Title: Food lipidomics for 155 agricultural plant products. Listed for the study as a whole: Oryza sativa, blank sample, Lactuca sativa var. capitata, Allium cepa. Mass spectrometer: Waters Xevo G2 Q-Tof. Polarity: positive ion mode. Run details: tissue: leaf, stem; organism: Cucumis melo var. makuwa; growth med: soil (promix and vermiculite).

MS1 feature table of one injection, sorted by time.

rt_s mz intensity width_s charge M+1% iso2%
194 784.547 9.6e4 6 1 45 12
194 826.594 3.9e4 8 1 57 16
194 422.804 1.1e4 10 2 48 -
194 401.779 1.0e4 8 2 48 -
194 430.801 9.4e3 8 - - -
194 339.269 5.5e3 6 - - -
194 410.281 3.9e3 6 2 36 -
196 567.418 3.8e4 21 - - -
196 181.122 6.5e3 16 - - -
196 782.502 4.8e3 14 - - -
196 613.468 2.2e3 21 1 58 -
200 738.507 1.6e4 10 1 35 -
200 425.799 6.0e3 10 2 52 -
200 852.603 2.6e3 14 1 55 -
202 338.340 3.5e4 8 1 24 -
202 577.444 1.5e4 6 - - -
202 397.381 1.5e4 6 - - -
202 595.474 1.2e4 10 - - -
202 750.507 1.2e4 8 - - -
202 404.775 2.9e3 11 - - -
202 772.546 2.6e3 24 1 52 -
204 940.598 3.5e4 12 - - -
204 810.570 5.0e3 10 1 36 -
204 788.526 4.6e3 16 - - -
204 820.527 4.3e3 10 1 50 -
204 798.566 3.3e3 8 1 49 -
204 824.556 1.9e3 12 - - -
206 928.601 1.1e4 5 - - -
206 808.534 2.2e3 9 - - -
207 953.568 2.3e4 9 - - -
207 549.410 3.0e3 11 - - -
207 392.770 2.0e3 15 - - -
207 701.529 1.7e3 7 - - -
209 551.423 5.5e5 7 1 42 9
209 568.425 7.1e4 9 - - -
209 569.431 6.7e4 7 1 34 -
209 613.422 1.6e4 5 - - -
209 533.411 9.6e3 9 - - -
209 345.256 7.0e3 7 - - -
209 413.799 4.6e3 9 2 55 -
209 322.264 4.0e3 11 - - -
209 175.147 3.5e3 7 - - -
209 410.774 3.2e3 18 - - -
209 193.157 2.8e3 9 - - -
209 135.114 2.1e3 7 - - -
210 834.539 2.5e5 6 1 49 -
210 765.532 3.5e4 7 - - -
210 786.546 5.3e3 7 - - -
210 392.776 3.1e3 15 - - -
210 596.479 2.1e3 11 - - -
210 411.287 1.8e3 9 - - -
213 956.621 2.6e5 11 1 24 -
213 613.480 4.8e4 10 1 46 -
213 752.521 1.3e4 9 1 46 -
213 335.254 4.1e3 7 - - -
213 813.581 1.7e3 9 - - -
215 760.511 1.0e5 7 - - -
215 571.470 5.8e4 7 - - -
215 861.559 1.1e4 9 - - -
215 851.549 9.5e3 7 - - -
215 776.524 4.4e3 14 - - -
217 778.536 1.3e6 9 1 47 -
217 931.617 4.1e4 7 - - -
217 1556.073 2.1e4 7 1 100 -
217 1523.037 1.4e4 9 1 93 50
217 810.536 3.7e3 9 - - -
217 777.511 3.0e3 18 - - -
219 736.490 1.2e5 9 - - -
219 573.485 4.0e4 18 1 42 -
219 728.521 3.9e4 9 1 46 10
219 1488.019 6.4e3 9 - - -
219 686.474 6.0e3 13 - - -
221 766.543 5.5e4 11 1 49 -
221 726.507 2.7e4 8 - - -
221 411.783 7.3e3 8 - - -
221 790.547 6.9e3 8 1 54 -
221 822.563 6.6e3 11 1 58 -
221 838.558 5.8e3 11 - - -
221 597.483 5.3e3 13 1 39 -
224 762.526 8.1e4 13 1 45 -
224 754.537 7.7e4 11 1 50 -
224 551.424 7.2e4 8 1 44 10
224 745.500 3.8e4 16 1 41 11
224 568.426 2.4e4 6 - - -
224 424.791 1.1e4 15 2 53 -
224 700.490 6.7e3 18 - - -
224 712.491 5.1e3 6 1 38 -
224 959.636 4.7e3 18 - - -
224 567.418 3.2e3 6 - - -
226 333.255 2.6e3 11 2 27 -
226 403.767 2.3e3 11 - - -
228 792.561 3.0e6 9 1 51 15
228 780.552 6.7e5 11 1 48 14
228 613.481 3.1e5 11 1 42 -
228 775.535 3.6e4 11 1 46 -
228 335.257 2.8e4 9 1 18 -
228 595.470 1.7e4 9 - - -
228 1556.087 1.7e4 11 - - -
228 757.529 1.2e4 9 - - -
228 337.271 6.0e3 13 - - -
228 1539.075 3.0e3 7 1 96 -
230 702.506 2.6e4 9 1 43 -
230 1465.027 1.6e4 7 1 87 -
230 742.533 1.3e4 22 1 35 -
230 1518.061 5.6e3 9 - - -
230 685.480 5.0e3 11 - - -
230 781.459 3.0e3 7 - - -
230 1476.007 2.7e3 11 - - -
230 864.570 2.6e3 9 - - -
230 1527.062 2.0e3 13 - - -
230 427.377 2.0e3 7 - - -
230 1561.103 2.0e3 11 - - -
233 932.629 7.4e5 11 1 53 16
233 738.522 1.2e5 11 1 47 -
233 549.486 9.6e4 6 - - -
233 721.499 5.5e4 11 1 43 -
233 730.535 1.9e4 9 1 46 11
233 1501.055 1.4e4 11 - - -
233 753.550 1.1e4 6 - - -
233 839.575 1.1e4 6 - - -
233 688.492 3.5e3 8 - - -
233 848.576 3.0e3 11 1 50 -
235 768.560 1.8e5 6 1 49 14
235 958.646 6.7e4 6 - - -
235 806.568 1.7e4 8 - - -
235 1478.048 6.9e3 9 - - -
235 1468.033 5.4e3 11 - - -
235 850.594 5.4e3 8 - - -
235 425.797 5.2e3 22 - - -
235 1441.033 4.2e3 6 - - -
235 808.566 3.7e3 18 - - -
235 1519.092 3.4e3 13 - - -
235 1528.066 3.2e3 13 1 82 52
235 1485.028 2.3e3 6 - - -
235 1480.050 2.1e3 13 - - -
237 756.552 2.2e6 9 1 45 -
237 764.542 8.3e4 8 1 44 -
237 575.502 5.9e4 8 1 42 -
237 747.515 4.5e4 11 1 47 -
237 1503.063 4.3e4 8 1 86 45
237 1514.111 3.8e4 6 - - -
237 723.514 2.9e4 6 - - -
237 1481.071 1.2e4 11 - - -
237 1536.102 5.2e3 9 1 82 -
237 808.553 4.2e3 8 - - -
237 1507.082 3.8e3 15 - - -
237 1516.100 3.5e3 13 1 51 -
237 404.775 2.2e3 6 - - -
237 1487.055 1.8e3 11 - - -
239 714.505 6.5e5 7 1 43 -
239 1429.013 6.0e4 9 - - -
239 1471.060 5.8e4 7 - - -
239 1538.118 3.1e4 11 1 85 46
239 552.506 2.1e4 8 1 23 -
239 1437.020 1.3e4 7 - - -
239 1473.068 8.6e3 7 1 29 -
239 814.604 3.9e3 17 1 61 -
241 782.567 8.6e5 11 1 47 -
241 794.576 2.6e5 7 - - -
241 796.584 3.8e4 9 - - -
241 577.518 3.8e4 7 - - -
241 767.561 2.0e4 7 - - -
241 1491.055 1.5e4 7 1 88 44
241 717.515 1.3e4 7 - - -
241 744.554 1.3e4 9 1 46 -
241 1564.132 9.4e3 7 1 104 52
241 1533.103 6.2e3 11 1 65 45
241 1560.118 3.1e3 11 1 53 -
244 740.523 8.4e4 13 - - -
244 704.522 2.0e4 9 1 38 13
244 936.652 6.6e3 11 - - -
244 1531.087 5.2e3 13 - - -
244 1444.046 5.0e3 11 - - -
244 1522.093 5.0e3 13 - - -
244 840.623 4.4e3 13 - - -
244 786.578 3.4e3 15 - - -
244 687.500 3.2e3 9 - - -
244 947.654 3.1e3 13 - - -
246 732.553 3.5e4 6 1 45 -
246 821.595 2.8e4 6 - - -
248 808.583 3.8e4 6 1 50 14
248 840.586 1.7e4 11 - - -
248 322.267 1.2e4 8 2 47 -
248 392.777 1.0e4 6 - - -
248 413.799 9.1e3 8 2 51 -
248 826.595 8.2e3 8 1 53 17
248 690.506 5.4e3 6 1 40 -
248 913.677 3.1e3 10 - - -
248 1541.140 2.1e3 26 - - -
248 903.560 2.0e3 20 - - -
250 770.575 4.0e5 6 1 48 14
250 1516.130 6.6e4 6 - - -
250 1518.138 2.8e4 6 1 37 9
250 1515.117 6.7e3 8 - - -
250 313.275 6.3e3 6 - - -
250 335.258 5.6e3 13 - - -
250 730.536 4.9e3 30 - - -
250 1445.058 3.2e3 15 1 52 -
250 1525.092 2.6e3 10 - - -
252 758.567 1.8e6 8 1 45 11
252 1474.085 5.7e4 6 1 87 38
252 1432.039 4.2e4 6 1 88 -
252 1469.063 1.3e4 6 - - -
252 1507.091 1.1e4 8 1 85 45
252 816.621 8.7e3 15 1 50 7
252 753.550 6.7e3 15 - - -
252 1472.081 5.1e3 13 1 66 -
254 716.521 4.7e5 9 1 43 12
254 796.591 1.6e5 9 1 51 15
254 766.558 4.5e4 20 1 38 -
254 577.518 3.9e4 9 1 38 -
254 960.660 3.9e4 9 - - -
254 749.531 2.4e4 9 1 45 -
254 911.649 1.4e4 7 - - -
254 1495.084 8.3e3 9 1 95 -
254 618.515 7.0e3 7 - - -
254 962.665 6.1e3 9 - - -
254 1537.125 4.1e3 11 - - -
254 1467.054 3.8e3 9 1 38 -
256 951.584 9.3e3 11 - - -
256 1542.143 7.7e3 13 1 101 -
256 1500.095 6.4e3 9 1 87 55
256 905.505 4.2e3 9 1 74 -
256 779.556 3.4e3 9 - - -
256 919.558 2.8e3 9 - - -
259 768.570 5.2e4 7 - - -
259 579.532 5.1e4 7 1 40 -
259 562.492 1.3e4 7 - - -
259 752.548 1.2e4 7 - - -
259 746.566 7.9e3 9 1 41 -
259 1535.108 3.1e3 11 - - -
259 924.511 1.9e3 20 - - -
261 630.507 8.7e4 7 - - -
261 842.637 5.5e3 11 1 47 -
263 784.581 4.8e5 13 1 48 14
263 430.378 8.2e4 8 1 41 -
263 742.535 5.8e4 8 1 47 13
263 429.372 3.5e4 8 - - -
263 1568.155 5.1e3 9 1 112 -
263 551.422 4.1e3 13 - - -
263 1526.106 3.9e3 6 - - -
265 772.584 6.0e4 8 1 50 13
265 810.598 3.2e4 8 1 53 13
265 734.565 2.7e4 10 - - -
265 926.525 2.9e3 13 - - -
265 593.513 2.8e3 6 - - -
269 760.579 1.5e5 16 1 47 12
269 718.534 1.2e4 8 1 36 -
271 907.516 5.6e5 8 1 72 39
271 906.510 1.2e4 8 - - -
271 568.424 2.6e3 13 - - -
271 921.504 2.5e3 6 1 81 -
273 798.603 2.1e4 14 1 50 15
273 896.667 3.4e3 6 1 40 -
275 632.522 9.5e4 7 1 45 11
275 615.496 7.6e3 6 - - -
275 748.591 6.6e3 13 - - -
275 637.483 2.0e3 6 - - -
277 744.550 2.9e4 9 1 46 12
277 988.689 5.4e3 5 - - -
277 967.546 3.0e3 12 - - -
279 786.596 2.8e5 12 1 50 14
279 824.620 4.2e3 9 1 53 19
279 938.681 3.2e3 8 - - -
279 808.581 2.3e3 12 1 57 -
279 597.483 2.1e3 6 - - -
282 537.534 1.3e4 6 - - -
282 774.603 8.3e3 8 1 45 -
282 889.508 4.7e3 6 - - -
285 907.515 9.8e4 7 1 75 43
285 776.612 7.5e3 7 - - -
285 905.572 6.4e3 5 1 62 -
285 569.433 4.9e3 18 1 33 -
289 608.520 3.2e5 8 1 41 -
289 591.494 3.8e4 8 1 35 -
289 650.563 1.3e4 8 1 44 -
289 770.564 1.1e4 8 1 44 17
289 335.255 8.6e3 6 - - -
289 613.476 8.2e3 8 - - -
289 649.547 6.5e3 6 - - -
289 622.538 4.8e3 8 1 35 -
289 800.614 3.4e3 12 1 49 -
289 261.221 2.2e3 6 - - -
291 816.649 2.7e4 8 1 51 13
291 573.483 9.3e3 11 1 38 11
291 838.627 2.2e3 10 - - -
293 634.536 6.3e4 8 1 43 -
293 812.610 2.6e4 12 1 52 17
293 510.484 2.3e4 8 - - -
293 617.509 4.6e3 10 1 59 -
293 676.581 4.3e3 8 - - -
293 842.585 2.4e3 20 1 54 -
295 570.432 2.4e3 8 1 54 -
296 451.355 6.2e3 7 1 37 -
296 599.496 1.7e3 11 - - -
298 891.522 4.2e4 6 1 75 -
298 890.511 7.2e3 7 - - -
298 903.561 2.7e3 12 - - -
299 788.611 2.3e4 14 1 45 14
299 798.641 5.0e3 7 - - -
301 826.636 2.0e3 11 - - -
302 429.371 5.9e3 14 1 32 -
302 622.539 3.5e3 7 1 42 -
302 409.382 2.4e3 6 - - -
303 830.668 1.4e4 5 1 55 -
304 663.451 5.6e4 6 1 43 7
304 721.506 9.6e3 6 1 70 -
304 772.580 7.1e3 6 1 63 21
304 681.483 6.3e3 6 - - -
304 708.511 2.8e3 6 - - -
306 610.538 1.4e5 6 1 42 9
306 313.273 1.1e4 6 - - -
306 615.496 7.8e3 6 - - -
306 909.533 7.6e3 7 1 66 30
306 337.273 6.6e3 6 - - -
306 638.568 4.4e3 6 1 47 -
306 651.567 3.3e3 8 - - -
306 594.510 2.1e3 8 - - -
308 551.422 3.5e3 11 - - -
308 611.473 1.7e3 8 - - -
309 814.627 1.1e4 12 1 33 13
309 575.501 1.1e4 10 1 45 -
309 925.529 3.0e3 10 1 83 -
310 885.550 5.7e4 6 1 62 22
310 636.554 2.2e4 6 1 27 -
310 637.555 9.5e3 12 - - -
310 654.598 4.3e3 10 - - -
310 569.436 1.7e3 12 - - -
313 952.589 2.0e3 5 - - -
313 951.602 1.8e3 12 - - -
314 893.619 8.8e3 7 - - -
315 1340.307 3.3e3 7 2 127 -
315 894.694 2.5e3 7 - - -
316 893.539 9.4e5 12 1 71 37
316 894.634 6.9e3 8 1 77 -
316 1341.806 2.5e3 7 - - -
317 892.532 1.2e5 8 - - -
317 937.528 4.5e3 8 - - -
317 893.873 2.7e3 7 - - -
318 570.441 9.5e3 7 1 49 12
318 891.524 5.3e3 8 - - -
318 939.538 1.8e3 7 - - -
320 844.686 4.8e4 8 1 56 14
320 798.597 1.4e4 9 1 40 11
320 907.520 6.1e3 10 - - -
320 908.522 6.0e3 13 1 62 -
322 852.668 5.7e4 8 1 55 16
322 552.431 3.8e4 18 1 50 13
322 886.544 4.9e3 12 - - -
322 870.623 2.8e3 18 - - -
322 786.603 2.7e3 20 - - -
322 952.578 2.2e3 18 - - -
324 612.555 1.5e4 6 1 37 -
324 953.565 1.1e4 8 1 71 -
324 758.565 4.7e3 35 1 46 -
324 756.549 4.3e3 36 1 51 -
324 778.538 2.1e3 20 - - -
324 784.583 2.0e3 32 - - -
324 760.579 2.0e3 18 1 31 -
327 827.678 1.9e4 6 - - -
327 668.617 5.9e3 8 - - -
329 535.428 2.5e4 12 1 45 9
329 749.620 1.5e4 8 1 52 -
329 784.658 6.9e3 8 1 61 -
329 976.736 4.0e3 8 - - -
330 545.507 8.3e3 7 - - -
330 840.653 8.2e3 14 1 51 -
330 561.487 5.4e3 8 - - -
330 551.423 3.0e3 24 - - -
332 858.700 2.8e4 8 1 56 -
332 812.613 9.7e3 8 1 48 -
334 800.613 2.7e4 8 1 49 15
334 638.570 2.2e4 8 1 50 9
334 951.594 2.7e3 12 1 66 -
336 893.539 2.0e5 8 1 71 41
336 892.533 1.7e4 10 - - -
338 563.499 3.0e3 13 - - -
338 866.690 2.2e3 7 - - -
340 854.683 1.1e5 7 1 59 18
340 593.601 3.5e3 5 - - -
340 688.482 1.8e3 13 - - -
340 870.615 1.7e3 14 - - -
342 682.631 1.0e5 8 1 48 12
342 1072.764 7.0e3 7 - - -
342 828.668 5.7e3 5 1 58 24
342 1044.768 5.4e3 7 1 87 -
342 1576.168 4.7e3 7 1 61 -
342 652.621 4.3e3 6 1 49 -
342 841.690 3.2e3 7 - - -
342 873.576 2.9e3 26 - - -
343 915.554 3.1e3 7 - - -
343 978.751 2.2e3 8 - - -
343 1002.753 2.2e3 9 - - -
343 740.683 1.7e3 4 - - -
343 782.560 1.7e3 14 1 30 -
346 710.663 4.7e3 6 1 57 -
346 664.582 3.5e3 4 - - -
346 391.282 1.9e3 34 - - -
346 784.572 1.7e3 14 1 38 -
347 872.714 6.1e4 7 1 55 17
